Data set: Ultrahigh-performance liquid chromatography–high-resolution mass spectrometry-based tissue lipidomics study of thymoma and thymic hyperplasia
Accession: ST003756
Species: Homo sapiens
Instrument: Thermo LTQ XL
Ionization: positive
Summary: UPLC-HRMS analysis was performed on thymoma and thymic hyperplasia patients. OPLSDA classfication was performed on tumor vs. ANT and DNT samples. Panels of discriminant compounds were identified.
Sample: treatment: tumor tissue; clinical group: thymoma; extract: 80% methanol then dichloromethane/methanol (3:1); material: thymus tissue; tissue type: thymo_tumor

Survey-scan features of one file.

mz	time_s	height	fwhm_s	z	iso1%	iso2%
102.127	7	5.6e5	9	-	-	-
167.013	7	1.4e5	9	-	-	-
102.127	12	5.6e5	4	-	-	-
102.127	14	5.5e5	7	-	-	-
102.127	24	5.9e5	12	-	-	-
384.348	26	2.6e6	6	1	24	1
338.342	26	1.6e5	6	-	-	-
118.086	27	2.1e5	9	-	-	-
116.070	27	1.4e5	4	-	-	-
406.331	28	9.1e5	4	1	10	-
204.124	29	1.4e7	9	1	9	-
162.113	29	9.4e6	4	1	6	-
232.155	29	1.6e6	9	1	5	-
246.171	29	1.1e6	10	1	4	-
160.133	29	2.3e5	5	-	-	-
218.139	29	2.2e5	4	-	-	-
248.150	29	2.1e5	3	-	-	-
258.111	29	2.0e5	4	-	-	-
114.066	29	1.8e5	9	-	-	-
182.081	29	1.8e5	11	-	-	-
249.156	29	1.6e5	3	-	-	-
104.107	30	5.6e7	4	1	0	-
132.102	30	2.8e6	3	-	-	-
105.110	30	2.8e6	4	1	1	-
137.046	30	2.1e6	4	1	1	-
159.028	30	8.1e5	4	-	-	-
148.061	30	6.8e5	4	-	-	-
143.049	30	5.3e5	7	-	-	-
269.089	30	1.5e5	7	-	-	-
104.107	30	5.7e7	4	1	0	-
118.086	30	2.2e6	6	-	-	-
126.022	30	1.5e6	4	-	-	-
243.184	30	6.9e5	4	1	5	10
148.004	30	6.5e5	6	-	-	-
122.924	30	3.6e5	3	-	-	-
169.986	30	3.0e5	4	-	-	-
162.113	31	5.0e6	4	-	-	-
132.102	31	4.4e6	3	1	4	-
132.077	31	3.5e6	4	-	-	-
105.110	31	3.0e6	5	1	2	-
137.046	31	2.3e6	4	1	1	-
154.059	31	6.8e5	5	-	-	-
185.960	31	6.0e5	5	-	-	-
147.077	31	5.1e5	11	-	-	-
200.069	31	3.7e5	3	-	-	-
150.058	31	3.1e5	5	-	-	-
140.068	31	2.4e5	5	-	-	-
365.157	31	2.1e5	5	1	12	-
321.131	31	1.8e5	5	1	6	-
409.182	31	1.3e5	5	1	12	-
132.102	32	4.6e6	4	1	4	-
116.070	32	1.9e6	10	-	-	-
166.087	32	1.1e6	10	1	4	-
112.895	32	9.1e5	5	-	-	-
170.033	32	9.0e5	4	1	2	3
163.978	32	5.7e5	7	-	-	-
184.095	32	2.5e5	4	-	-	-
114.893	32	2.4e5	5	-	-	-
201.934	32	2.1e5	4	-	-	-
120.065	32	1.9e5	11	-	-	-
307.044	32	1.6e5	5	-	-	-
104.107	33	4.1e7	4	1	0	-
132.077	33	2.9e6	4	-	-	-
175.002	33	1.8e6	7	-	-	-
126.022	33	1.1e6	6	-	-	-
156.042	33	1.0e6	5	-	-	-
200.069	33	7.4e5	4	-	-	-
106.950	33	6.1e5	3	-	-	-
123.055	33	4.3e5	8	-	-	-
146.118	33	3.3e5	10	-	-	-
190.912	33	3.3e5	6	-	-	-
137.071	33	3.1e5	6	-	-	-
203.151	33	2.1e5	6	-	-	-
152.022	33	1.6e5	5	-	-	-
135.003	33	1.5e5	5	-	-	-
122.924	34	9.9e5	6	-	-	-
106.950	34	5.5e5	7	-	-	-
490.279	34	2.6e5	5	1	23	-
150.977	34	2.0e5	6	-	-	-
104.107	35	5.0e7	7	-	-	-
425.137	35	4.1e6	5	1	14	2
132.102	35	4.0e6	5	1	5	-
479.360	36	2.8e6	6	1	20	2
518.312	36	2.1e6	8	1	18	2
118.086	36	2.1e6	9	1	3	-
148.061	36	2.1e6	8	-	-	-
246.243	36	2.0e5	5	1	6	-
414.216	37	1.7e6	5	-	-	-
404.208	37	1.1e6	6	1	12	1
839.341	37	5.3e5	5	1	41	14
356.257	37	4.4e5	6	1	11	-
789.466	37	1.3e5	4	1	44	-
453.168	37	1.0e7	8	1	26	3
393.287	37	2.7e6	6	1	1	1
867.374	37	1.2e6	4	1	34	8
394.290	37	3.1e5	6	1	7	-
274.267	37	2.0e5	6	1	18	-
318.301	38	6.1e6	6	1	16	1
432.239	38	4.8e6	7	1	22	1
362.327	38	7.4e5	5	1	10	-
415.212	38	6.9e5	6	1	22	3
421.317	38	1.3e5	7	1	20	-
274.275	39	3.3e7	7	1	18	1
104.107	39	1.0e7	4	-	-	-
148.060	39	2.0e6	12	1	2	-
688.477	39	1.3e5	6	1	54	7
104.107	40	8.5e6	6	-	-	-
230.248	40	5.4e5	6	1	6	-
304.300	40	1.5e5	7	1	13	-
162.113	41	3.9e6	10	-	-	-
460.269	41	5.2e5	7	1	13	-
274.282	41	2.4e5	7	-	-	-
288.290	41	1.8e5	5	1	8	-
104.107	42	5.9e6	4	-	-	-
147.113	42	1.7e5	19	-	-	-
272.260	43	5.4e5	6	1	6	20
290.285	43	3.6e5	5	1	13	-
280.249	43	2.3e5	4	-	-	-
203.151	43	1.6e5	7	1	4	-
301.178	43	1.6e5	5	1	7	-
188.176	43	1.6e5	14	-	-	-
346.332	44	1.0e6	5	1	13	-
130.159	44	1.7e5	9	-	-	-
302.306	45	2.9e6	6	1	17	1
132.102	45	1.2e6	14	-	-	-
336.230	45	3.3e5	8	1	9	3
440.337	45	1.3e5	5	1	20	-
372.311	45	4.7e5	6	1	3	-
334.215	45	4.2e5	5	1	8	-
126.102	45	3.0e5	18	-	-	-
175.119	45	2.2e5	27	1	3	-
317.115	45	2.1e5	5	1	10	-
280.264	45	1.6e5	8	-	-	-
296.259	46	4.7e5	7	1	12	-
465.262	46	4.3e5	5	1	11	3
488.358	46	3.1e5	5	1	13	-
279.160	46	2.7e5	5	1	9	-
509.287	46	2.0e5	5	1	20	-
448.343	47	9.0e5	5	1	17	-
400.307	47	8.7e5	5	1	15	-
416.338	47	8.2e5	5	1	13	1
444.333	47	6.7e5	5	1	16	4
421.236	47	4.5e5	5	1	10	3
544.341	48	1.7e6	5	1	25	2
104.107	48	1.7e6	7	-	-	-
424.343	48	1.6e6	6	1	20	-
442.354	48	9.1e5	5	1	16	-
356.280	48	5.4e5	5	1	10	-
422.304	48	5.3e5	13	1	13	-
377.209	48	2.1e5	5	1	4	4
492.368	48	1.3e5	5	1	17	-
502.293	49	7.1e5	5	1	14	2
398.327	49	4.2e5	6	1	11	-
298.275	49	3.3e5	5	1	10	-
494.324	49	2.9e5	5	1	12	-
308.280	49	2.3e5	5	1	9	-
318.316	49	1.6e5	5	1	13	-
520.340	50	2.1e6	5	1	23	2
300.290	50	8.0e5	6	1	16	-
374.364	50	6.9e5	5	1	12	-
450.358	50	6.5e5	5	1	15	-
298.347	50	4.7e5	5	1	10	-
468.368	50	4.1e5	5	1	13	-
156.077	50	2.1e5	38	-	-	-
330.337	51	1.7e6	5	1	18	1
102.127	51	3.6e5	23	-	-	-
400.377	51	3.0e5	5	1	13	-
356.353	52	1.1e6	5	1	22	1
546.356	52	5.1e5	5	1	14	2
550.446	52	1.6e5	5	1	19	-
341.353	52	1.4e5	5	1	14	-
548.300	52	1.2e5	5	1	28	-
400.343	53	9.1e6	5	1	26	2
476.374	53	4.9e5	5	1	15	-
429.405	53	2.7e5	12	-	-	-
426.359	54	3.8e6	6	1	26	1
444.369	55	1.2e6	5	1	18	1
242.285	55	4.3e5	6	1	13	-
496.340	55	2.3e7	6	1	28	4
452.374	55	1.7e6	5	1	26	1
534.295	55	6.6e5	4	1	15	3
470.384	55	3.3e5	4	1	15	-
260.238	55	2.7e5	5	1	10	-
518.321	55	2.6e5	4	1	14	-
991.672	55	1.5e5	4	1	46	16
522.356	56	5.0e6	6	1	27	3
286.311	56	1.4e5	6	1	18	-
478.389	57	5.4e5	5	1	20	2
414.358	57	1.8e5	5	1	14	-
352.321	57	1.6e5	7	1	15	-
384.348	58	1.8e6	22	1	23	1
454.293	58	1.1e6	6	1	19	1
480.309	58	9.1e5	6	1	21	1
548.371	58	3.0e5	5	1	19	-
121.122	58	1.8e5	53	1	4	-
256.264	58	1.4e5	5	1	9	-
116.070	58	1.3e5	52	-	-	-
316.231	59	1.3e5	5	1	16	-
326.379	60	1.3e6	5	1	22	1
480.345	60	7.6e5	6	1	13	-
618.362	60	3.4e5	5	1	13	2
504.404	60	2.0e5	5	1	22	-
280.264	61	2.2e6	7	1	18	1
559.520	61	1.1e6	5	1	35	3
358.369	61	4.7e5	5	1	14	-
104.107	61	4.2e5	5	-	-	-
601.335	61	4.0e5	6	1	17	3
583.324	61	3.1e5	5	1	17	-
297.291	61	3.0e5	7	1	13	-
482.361	62	5.5e5	7	1	13	-
148.060	62	4.9e5	16	-	-	-
510.355	62	2.9e5	6	1	12	-
438.298	63	2.4e6	6	1	20	1
408.294	63	9.5e5	7	1	22	2
526.314	63	3.9e5	7	1	13	2
172.116	63	1.3e5	6	1	3	-
428.374	64	8.6e6	7	1	28	3
508.376	64	4.5e5	6	1	16	2
104.107	64	3.2e5	19	-	-	-
102.127	64	2.9e5	16	-	-	-
354.337	64	1.5e5	6	1	10	-
454.390	65	1.8e6	8	1	28	2
464.314	65	9.4e5	6	1	18	1
134.045	65	1.4e5	64	-	-	-
480.405	67	1.0e6	7	1	27	2
270.316	67	3.9e5	6	1	13	-
537.535	68	5.2e5	5	1	25	3
256.264	68	4.1e5	7	1	11	-
524.372	69	1.4e7	8	1	29	5
1047.737	69	6.7e5	5	1	40	9
550.386	70	1.7e5	6	1	21	-
506.420	70	1.6e5	6	1	18	4
189.102	70	1.6e5	16	-	-	-
1005.689	71	3.1e5	7	1	48	14
320.235	71	1.4e5	7	1	9	4
563.552	72	5.7e6	9	1	41	6
282.280	73	5.0e6	12	1	20	1
299.306	73	6.8e5	11	1	15	-
304.261	73	6.2e5	8	1	16	1
585.532	73	1.4e5	6	1	31	6
482.325	74	9.0e6	9	1	26	3
344.262	74	4.1e6	7	1	20	3
625.533	74	1.2e5	5	1	39	9
284.295	75	6.6e5	8	1	15	1
963.643	75	5.2e5	7	1	40	9
508.340	75	2.0e5	7	1	16	3
406.330	75	4.2e5	15	1	15	2
370.278	76	5.0e5	6	1	11	2
558.437	81	8.5e5	8	1	32	2
102.127	82	3.5e5	6	-	-	-
510.392	82	2.0e5	8	1	13	-
466.330	83	1.3e6	10	1	24	2
456.405	86	9.3e5	10	1	28	2
482.420	86	4.0e5	10	1	22	1
298.311	86	2.4e5	9	1	12	-
104.107	86	1.9e5	10	-	-	-
102.127	88	4.2e5	7	1	6	-
429.406	89	3.8e5	14	1	19	1
102.127	90	3.8e5	4	1	7	-
184.074	91	2.3e5	19	-	-	-
344.262	95	1.4e5	8	-	-	-
567.583	96	3.9e5	8	1	35	3
284.295	97	6.1e5	11	1	19	1
593.599	98	8.9e5	10	1	41	4
406.330	98	3.0e5	13	1	13	2
189.102	98	1.2e5	18	1	6	-
310.311	99	1.0e6	15	1	21	1
619.615	99	7.3e5	14	1	40	3
327.337	99	1.4e5	14	1	13	-
391.285	100	3.9e5	15	1	19	1
132.102	101	1.8e5	11	-	-	-
102.127	102	2.7e5	9	-	-	-
148.060	102	1.5e5	22	-	-	-
118.086	103	1.3e5	6	-	-	-
372.294	109	1.1e6	13	1	20	2
132.102	109	1.6e5	27	-	-	-
102.127	110	4.1e5	12	-	-	-
312.327	110	3.3e5	11	1	20	1
102.127	114	4.1e5	5	-	-	-
300.273	114	1.4e5	9	1	11	-
102.127	115	4.3e5	5	-	-	-
130.159	117	1.5e5	7	-	-	-
102.127	120	5.1e5	8	-	-	-
130.159	120	2.3e5	4	-	-	-
118.086	120	1.3e5	17	-	-	-
130.159	122	2.3e5	5	1	5	-
190.126	122	1.7e5	15	1	6	-
471.106	124	3.9e5	13	1	32	61
118.086	126	1.3e5	11	-	-	-
167.013	126	1.3e5	55	-	-	-
102.127	129	4.9e5	7	-	-	-
130.159	129	2.1e5	14	-	-	-
184.074	134	3.7e5	98	1	3	-
102.127	135	5.2e5	7	-	-	-
326.342	137	1.5e5	13	1	14	1
167.013	138	1.2e5	6	-	-	-
118.086	139	1.3e5	9	-	-	-
102.127	141	5.0e5	4	-	-	-
102.127	143	5.2e5	3	-	-	-
102.127	144	4.9e5	4	-	-	-
102.127	147	5.2e5	11	-	-	-
102.127	155	3.7e5	7	-	-	-
406.330	155	2.2e5	15	1	13	1
675.678	157	1.1e6	12	1	48	8
338.342	157	9.1e5	14	1	22	-
649.662	157	1.8e5	11	1	27	4
167.013	158	1.3e5	26	-	-	-
102.127	161	3.6e5	4	-	-	-
132.102	164	1.3e5	21	-	-	-
102.127	172	4.8e5	5	-	-	-
118.086	173	1.2e5	8	-	-	-
102.127	177	4.9e5	4	-	-	-
488.395	180	3.1e5	13	1	23	2
516.426	181	3.9e5	15	1	26	2
118.086	181	1.2e5	12	-	-	-
102.127	186	5.3e5	15	-	-	-
167.013	186	1.2e5	7	-	-	-
102.127	188	5.0e5	4	-	-	-
102.127	192	5.4e5	4	-	-	-
167.013	192	1.2e5	19	-	-	-
118.086	193	1.1e5	11	-	-	-
102.127	197	5.4e5	7	-	-	-
102.127	200	5.3e5	4	-	-	-
118.086	201	1.2e5	17	-	-	-
132.102	202	1.2e5	26	-	-	-
102.127	204	5.4e5	6	-	-	-
102.127	210	5.5e5	6	-	-	-
167.013	211	1.2e5	93	-	-	-
102.127	221	5.6e5	8	-	-	-
118.086	222	1.1e5	13	-	-	-
102.127	227	5.6e5	14	-	-	-
132.102	227	1.1e5	21	-	-	-
102.127	237	5.4e5	4	-	-	-
102.127	239	5.7e5	9	-	-	-
788.545	241	1.2e5	13	1	33	7
512.504	252	1.2e6	13	1	36	3
102.127	252	5.8e5	11	-	-	-
118.086	255	1.2e5	36	-	-	-
102.127	257	5.5e5	5	1	7	-
121.122	257	1.4e5	17	-	-	-
429.406	264	1.6e6	122	1	28	2
102.127	264	5.6e5	15	-	-	-
838.561	267	1.6e5	13	1	41	6
544.458	269	9.5e5	13	1	33	3
516.427	269	9.4e5	13	1	31	2
102.127	273	5.0e5	6	-	-	-
854.573	276	5.4e5	11	1	44	7
675.546	279	2.2e6	14	1	42	7
102.127	280	5.1e5	8	-	-	-
804.557	280	3.7e5	31	1	34	-
121.122	284	1.7e5	9	-	-	-
678.508	284	1.6e5	12	1	27	4
102.127	285	4.7e5	7	-	-	-
814.561	287	1.4e5	15	1	38	10
701.562	290	2.0e6	22	1	43	7
788.545	291	1.7e5	11	1	28	5
754.541	294	1.3e6	20	1	45	6
102.127	294	4.6e5	6	-	-	-
832.578	296	4.4e5	17	-	-	-
102.127	296	4.3e5	4	-	-	-
900.561	297	1.8e5	10	1	36	12
121.122	298	1.8e5	12	-	-	-
790.562	300	6.6e5	6	1	36	4
1153.724	300	2.6e5	5	1	54	14
102.127	303	6.4e5	5	-	-	-
830.573	303	3.7e6	21	1	53	-
704.525	303	7.4e5	16	1	29	5
728.524	303	1.2e5	23	1	36	21
780.557	304	7.6e6	27	1	48	-
730.541	304	3.9e6	19	1	44	8
856.588	304	1.1e6	12	1	48	-
384.348	305	2.2e6	137	1	24	-
189.103	306	2.2e5	18	1	7	-
338.342	307	3.2e5	16	1	16	-
177.034	307	1.7e5	222	-	-	-
311.014	307	1.1e5	16	-	-	-
237.092	308	2.5e5	27	-	-	-
369.352	308	1.8e5	14	1	17	-
788.525	309	2.4e5	12	1	34	7
406.330	310	6.8e5	14	1	18	1
806.573	313	2.4e7	16	1	52	15
828.551	313	2.5e5	8	1	42	-
807.599	313	1.2e5	13	-	-	-
806.536	315	1.4e5	13	1	54	11
806.611	316	1.3e5	15	1	21	14
876.561	318	4.7e5	8	1	43	10
806.602	318	1.5e5	12	-	-	-
121.122	319	2.0e5	51	-	-	-
756.557	320	6.3e6	47	1	47	11
689.561	322	1.7e6	11	1	39	5
118.086	326	1.2e5	73	-	-	-
782.573	328	1.3e7	24	1	48	13
102.127	329	6.5e5	6	-	-	-
184.074	329	1.4e5	28	-	-	-
882.601	335	1.2e5	16	1	50	-
429.406	337	1.3e6	30	1	26	-
768.557	337	9.8e5	16	1	39	6
902.577	337	6.2e5	34	1	39	-
102.127	338	6.5e5	22	-	-	-
102.127	340	5.3e5	6	-	-	-
